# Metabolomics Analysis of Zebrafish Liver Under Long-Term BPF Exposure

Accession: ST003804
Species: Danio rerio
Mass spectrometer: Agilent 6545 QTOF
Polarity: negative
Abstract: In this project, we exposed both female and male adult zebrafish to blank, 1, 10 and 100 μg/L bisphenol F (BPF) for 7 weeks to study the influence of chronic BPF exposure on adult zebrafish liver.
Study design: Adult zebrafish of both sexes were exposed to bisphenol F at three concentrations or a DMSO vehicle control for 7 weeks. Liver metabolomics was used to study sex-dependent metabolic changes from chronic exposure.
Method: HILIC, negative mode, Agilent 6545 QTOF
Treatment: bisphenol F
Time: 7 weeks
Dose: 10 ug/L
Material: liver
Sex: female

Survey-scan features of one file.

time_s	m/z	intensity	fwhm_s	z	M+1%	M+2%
338	391.1	9.0e3	8	1	15	3
338	104.0	4.8e3	36	-	-	-
338	390.1	1.9e3	9	-	-	-
338	113.0	1.8e3	6	-	-	-
338	487.1	1.4e3	10	-	-	-
339	383.1	3.9e3	9	1	14	-
339	83.0	7.2e2	62	-	-	-
341	210.0	6.6e2	10	-	-	-
342	174.0	1.4e3	8	-	-	-
342	173.1	5.5e2	8	-	-	-
343	455.1	6.0e2	8	-	-	-
344	175.0	2.2e3	5	-	-	-
345	245.0	1.4e4	8	1	6	-
346	248.1	5.8e2	7	-	-	-
347	784.2	1.8e3	8	1	29	-
348	175.0	6.2e3	4	-	-	-
348	147.0	1.6e3	56	-	-	-
349	361.0	1.5e3	14	-	-	-
349	173.0	9.2e2	13	-	-	-
349	354.1	4.7e2	7	-	-	-
350	209.0	1.2e3	21	-	-	-
350	353.1	5.8e2	15	-	-	-
350	349.2	5.1e2	11	-	-	-
351	195.1	6.4e3	9	-	-	-
351	173.0	1.7e3	21	-	-	-
351	236.1	7.2e2	9	-	-	-
352	227.0	1.2e3	13	-	-	-
353	143.0	1.8e3	8	-	-	-
353	111.0	4.7e2	18	-	-	-
354	179.1	1.9e4	14	1	6	-
354	119.0	6.2e3	24	1	6	-
354	359.1	5.3e3	9	1	12	-
354	367.1	4.0e3	16	1	13	-
354	113.0	2.9e3	20	-	-	-
354	161.0	2.9e3	18	-	-	-
354	215.0	2.7e3	19	-	-	-
354	217.0	9.4e2	18	-	-	-
354	283.0	8.7e2	21	-	-	-
354	131.0	7.7e2	20	-	-	-
354	283.3	6.2e2	23	-	-	-
355	89.0	1.3e4	21	1	4	-
355	165.0	5.5e3	8	-	-	-
355	71.0	2.9e3	22	-	-	-
355	101.0	2.5e3	21	-	-	-
355	547.2	2.1e3	7	1	18	-
355	366.1	9.2e2	10	-	-	-
355	149.0	6.5e2	21	-	-	-
355	85.0	6.0e2	16	-	-	-
355	546.2	4.8e2	5	-	-	-
356	172.0	5.2e2	5	-	-	-
356	225.1	4.6e2	21	-	-	-
357	174.0	3.0e3	13	-	-	-
357	143.0	1.5e3	6	-	-	-
357	128.0	1.5e3	7	-	-	-
357	160.1	1.3e3	7	-	-	-
357	124.0	9.1e2	3	-	-	-
358	118.1	2.9e4	7	1	4	-
358	298.1	2.3e4	5	1	8	-
358	310.1	1.8e3	6	-	-	-
358	310.1	1.2e3	5	-	-	-
358	383.1	7.3e2	8	-	-	-
359	292.1	9.6e2	4	-	-	-
360	304.1	1.8e3	5	-	-	-
360	363.1	8.3e2	6	-	-	-
360	74.0	7.3e2	7	-	-	-
361	87.0	2.1e3	15	-	-	-
361	115.0	2.0e3	9	-	-	-
361	146.0	4.8e2	11	-	-	-
362	175.0	1.3e5	8	1	4	1
362	124.0	5.7e4	3	-	-	-
363	88.0	3.3e4	7	1	3	-
363	130.1	1.8e4	8	1	4	-
363	351.1	4.4e3	6	1	13	-
364	126.0	9.6e3	4	-	-	-
364	300.0	6.2e3	9	1	10	-
365	359.0	2.3e3	6	1	14	-
365	358.0	6.3e2	6	-	-	-
366	505.1	6.1e2	7	-	-	-
367	124.0	5.8e5	5	1	2	3
367	112.0	4.7e2	11	-	-	-
368	249.0	6.3e4	7	1	4	6
368	80.0	1.4e4	10	-	-	-
368	499.1	6.0e3	7	1	11	15
368	624.1	1.8e3	7	-	-	-
368	749.1	9.4e2	8	-	-	-
368	374.0	8.8e2	8	-	-	-
368	874.1	7.0e2	14	-	-	-
369	168.0	1.4e3	9	-	-	-
369	320.1	5.7e2	9	-	-	-
369	999.1	4.8e2	11	-	-	-
370	82.0	7.8e2	9	-	-	-
371	318.1	1.6e3	9	-	-	-
371	171.0	1.2e3	9	-	-	-
371	381.1	7.7e2	8	-	-	-
373	81.0	6.4e2	26	-	-	-
375	195.0	1.5e3	5	-	-	-
375	108.0	4.9e2	8	-	-	-
376	255.2	7.7e2	21	-	-	-
380	403.6	1.8e3	9	-	-	-
380	279.1	1.4e3	9	-	-	-
